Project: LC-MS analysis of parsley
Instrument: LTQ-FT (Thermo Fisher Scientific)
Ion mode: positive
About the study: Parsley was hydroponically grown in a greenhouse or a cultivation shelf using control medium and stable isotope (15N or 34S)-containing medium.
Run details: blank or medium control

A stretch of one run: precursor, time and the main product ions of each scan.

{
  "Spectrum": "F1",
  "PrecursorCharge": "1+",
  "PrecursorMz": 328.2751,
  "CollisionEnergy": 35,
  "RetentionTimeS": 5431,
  "msms": [
  {"m_z": 111.083, "height": 26},
  {"m_z": 129.110, "height": 28},
  {"m_z": 130.104, "height": 25},
  {"m_z": 130.988, "height": 24},
  {"m_z": 143.023, "height": 34},
  {"m_z": 143.942, "height": 21},
  {"m_z": 155.112, "height": 35},
  {"m_z": 213.112, "height": 45},
  {"m_z": 214.176, "height": 33},
  {"m_z": 227.092, "height": 24},
  {"m_z": 228.100, "height": 43},
  {"m_z": 249.196, "height": 44},
  {"m_z": 250.178, "height": 50},
  {"m_z": 282.247, "height": 51},
  {"m_z": 292.341, "height": 38},
  {"m_z": 300.340, "height": 23},
  {"m_z": 309.248, "height": 265},
  {"m_z": 310.252, "height": 1000}
]
}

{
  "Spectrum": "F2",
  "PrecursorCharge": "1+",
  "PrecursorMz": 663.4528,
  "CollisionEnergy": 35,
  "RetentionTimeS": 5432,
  "msms": [
  {"m_z": 495.269, "height": 42},
  {"m_z": 496.446, "height": 24},
  {"m_z": 551.350, "height": 395},
  {"m_z": 552.446, "height": 240},
  {"m_z": 607.388, "height": 1000},
  {"m_z": 608.384, "height": 457}
]
}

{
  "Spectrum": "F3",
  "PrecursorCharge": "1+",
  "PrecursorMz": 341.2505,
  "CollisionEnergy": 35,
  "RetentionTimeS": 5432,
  "msms": [
  {"m_z": 121.125, "height": 33},
  {"m_z": 135.109, "height": 35},
  {"m_z": 169.121, "height": 22},
  {"m_z": 173.099, "height": 59},
  {"m_z": 187.038, "height": 45},
  {"m_z": 245.212, "height": 20},
  {"m_z": 247.310, "height": 61},
  {"m_z": 295.197, "height": 30},
  {"m_z": 305.338, "height": 31},
  {"m_z": 323.255, "height": 1000},
  {"m_z": 324.908, "height": 34}
]
}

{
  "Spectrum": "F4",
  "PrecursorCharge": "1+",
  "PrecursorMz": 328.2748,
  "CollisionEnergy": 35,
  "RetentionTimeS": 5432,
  "msms": [
  {"m_z": 97.083, "height": 28},
  {"m_z": 109.016, "height": 31},
  {"m_z": 111.081, "height": 30},
  {"m_z": 129.013, "height": 35},
  {"m_z": 141.092, "height": 24},
  {"m_z": 143.040, "height": 44},
  {"m_z": 144.068, "height": 29},
  {"m_z": 155.086, "height": 33},
  {"m_z": 168.945, "height": 22},
  {"m_z": 213.098, "height": 26},
  {"m_z": 214.177, "height": 39},
  {"m_z": 227.095, "height": 36},
  {"m_z": 228.163, "height": 50},
  {"m_z": 249.245, "height": 26},
  {"m_z": 250.275, "height": 57},
  {"m_z": 281.236, "height": 25},
  {"m_z": 282.272, "height": 67},
  {"m_z": 291.340, "height": 24},
  {"m_z": 292.253, "height": 71},
  {"m_z": 296.857, "height": 25},
  {"m_z": 309.375, "height": 412},
  {"m_z": 310.292, "height": 1000}
]
}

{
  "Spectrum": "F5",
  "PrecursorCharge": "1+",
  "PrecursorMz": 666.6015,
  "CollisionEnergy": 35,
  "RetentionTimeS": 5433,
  "msms": [
  {"m_z": 310.305, "height": 56},
  {"m_z": 323.141, "height": 35},
  {"m_z": 376.762, "height": 38},
  {"m_z": 390.067, "height": 44},
  {"m_z": 411.695, "height": 38},
  {"m_z": 428.457, "height": 46},
  {"m_z": 492.938, "height": 38},
  {"m_z": 501.371, "height": 40},
  {"m_z": 512.549, "height": 40},
  {"m_z": 539.907, "height": 57},
  {"m_z": 552.424, "height": 108},
  {"m_z": 553.444, "height": 255},
  {"m_z": 554.318, "height": 348},
  {"m_z": 567.498, "height": 40},
  {"m_z": 609.294, "height": 328},
  {"m_z": 610.487, "height": 1000},
  {"m_z": 623.211, "height": 53},
  {"m_z": 643.083, "height": 35},
  {"m_z": 648.286, "height": 418},
  {"m_z": 649.142, "height": 260},
  {"m_z": 650.220, "height": 52},
  {"m_z": 657.026, "height": 125}
]
}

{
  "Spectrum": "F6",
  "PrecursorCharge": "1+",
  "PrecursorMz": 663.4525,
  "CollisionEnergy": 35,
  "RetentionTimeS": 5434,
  "msms": [
  {"m_z": 495.408, "height": 39},
  {"m_z": 551.369, "height": 428},
  {"m_z": 552.363, "height": 134},
  {"m_z": 607.410, "height": 1000},
  {"m_z": 608.480, "height": 299}
]
}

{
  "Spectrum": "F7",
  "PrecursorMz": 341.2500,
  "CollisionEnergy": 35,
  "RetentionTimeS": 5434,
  "msms": [
  {"m_z": 121.096, "height": 30},
  {"m_z": 135.122, "height": 31},
  {"m_z": 142.983, "height": 41},
  {"m_z": 169.042, "height": 26},
  {"m_z": 173.009, "height": 51},
  {"m_z": 183.050, "height": 22},
  {"m_z": 187.153, "height": 32},
  {"m_z": 295.231, "height": 20},
  {"m_z": 305.270, "height": 31},
  {"m_z": 313.308, "height": 22},
  {"m_z": 323.250, "height": 1000}
]
}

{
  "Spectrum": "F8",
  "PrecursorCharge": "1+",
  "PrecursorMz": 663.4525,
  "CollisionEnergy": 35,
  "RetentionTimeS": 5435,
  "msms": [
  {"m_z": 496.374, "height": 37},
  {"m_z": 497.281, "height": 20},
  {"m_z": 551.549, "height": 109},
  {"m_z": 552.379, "height": 406},
  {"m_z": 553.413, "height": 336},
  {"m_z": 607.350, "height": 99},
  {"m_z": 608.380, "height": 1000},
  {"m_z": 609.497, "height": 804},
  {"m_z": 646.884, "height": 59},
  {"m_z": 647.728, "height": 52}
]
}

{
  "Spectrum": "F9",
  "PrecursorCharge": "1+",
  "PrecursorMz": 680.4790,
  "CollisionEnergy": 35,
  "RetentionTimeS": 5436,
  "msms": [
  {"m_z": 202.159, "height": 154},
  {"m_z": 239.080, "height": 206},
  {"m_z": 311.971, "height": 128},
  {"m_z": 392.673, "height": 116},
  {"m_z": 401.075, "height": 150},
  {"m_z": 407.500, "height": 132},
  {"m_z": 447.547, "height": 217},
  {"m_z": 481.423, "height": 144},
  {"m_z": 509.098, "height": 132},
  {"m_z": 524.064, "height": 248},
  {"m_z": 553.967, "height": 162},
  {"m_z": 571.252, "height": 122},
  {"m_z": 589.384, "height": 149},
  {"m_z": 599.349, "height": 150},
  {"m_z": 618.512, "height": 120},
  {"m_z": 624.640, "height": 158},
  {"m_z": 634.279, "height": 478},
  {"m_z": 657.484, "height": 225},
  {"m_z": 659.829, "height": 196},
  {"m_z": 661.702, "height": 332},
  {"m_z": 662.491, "height": 1000},
  {"m_z": 663.338, "height": 242}
]
}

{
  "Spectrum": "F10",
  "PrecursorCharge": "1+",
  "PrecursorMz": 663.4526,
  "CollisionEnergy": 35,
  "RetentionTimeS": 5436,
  "msms": [
  {"m_z": 495.350, "height": 40},
  {"m_z": 551.326, "height": 403},
  {"m_z": 552.364, "height": 177},
  {"m_z": 607.335, "height": 1000},
  {"m_z": 608.413, "height": 333}
]
}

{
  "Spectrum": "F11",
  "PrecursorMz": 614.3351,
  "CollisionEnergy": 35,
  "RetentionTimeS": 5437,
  "msms": [
  {"m_z": 282.275, "height": 92},
  {"m_z": 334.198, "height": 127},
  {"m_z": 407.062, "height": 141},
  {"m_z": 479.137, "height": 94},
  {"m_z": 484.229, "height": 103},
  {"m_z": 509.651, "height": 123},
  {"m_z": 527.075, "height": 109},
  {"m_z": 537.388, "height": 92},
  {"m_z": 549.790, "height": 106},
  {"m_z": 552.067, "height": 92},
  {"m_z": 554.732, "height": 145},
  {"m_z": 555.600, "height": 95},
  {"m_z": 557.508, "height": 171},
  {"m_z": 567.654, "height": 219},
  {"m_z": 568.690, "height": 89},
  {"m_z": 572.917, "height": 104},
  {"m_z": 578.741, "height": 95},
  {"m_z": 585.285, "height": 90},
  {"m_z": 595.573, "height": 583},
  {"m_z": 596.520, "height": 1000},
  {"m_z": 597.461, "height": 163},
  {"m_z": 604.449, "height": 152}
]
}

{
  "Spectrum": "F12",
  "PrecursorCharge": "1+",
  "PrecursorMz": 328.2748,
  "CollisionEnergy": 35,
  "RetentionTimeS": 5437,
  "msms": [
  {"m_z": 96.991, "height": 28},
  {"m_z": 109.112, "height": 23},
  {"m_z": 110.930, "height": 32},
  {"m_z": 129.074, "height": 58},
  {"m_z": 129.948, "height": 24},
  {"m_z": 143.077, "height": 50},
  {"m_z": 155.007, "height": 33},
  {"m_z": 169.166, "height": 34},
  {"m_z": 200.128, "height": 26},
  {"m_z": 213.229, "height": 50},
  {"m_z": 214.122, "height": 57},
  {"m_z": 227.176, "height": 36},
  {"m_z": 228.151, "height": 33},
  {"m_z": 249.207, "height": 66},
  {"m_z": 250.227, "height": 76},
  {"m_z": 281.252, "height": 27},
  {"m_z": 282.311, "height": 57},
  {"m_z": 291.217, "height": 36},
  {"m_z": 292.264, "height": 33},
  {"m_z": 300.362, "height": 24},
  {"m_z": 309.281, "height": 408},
  {"m_z": 310.253, "height": 1000}
]
}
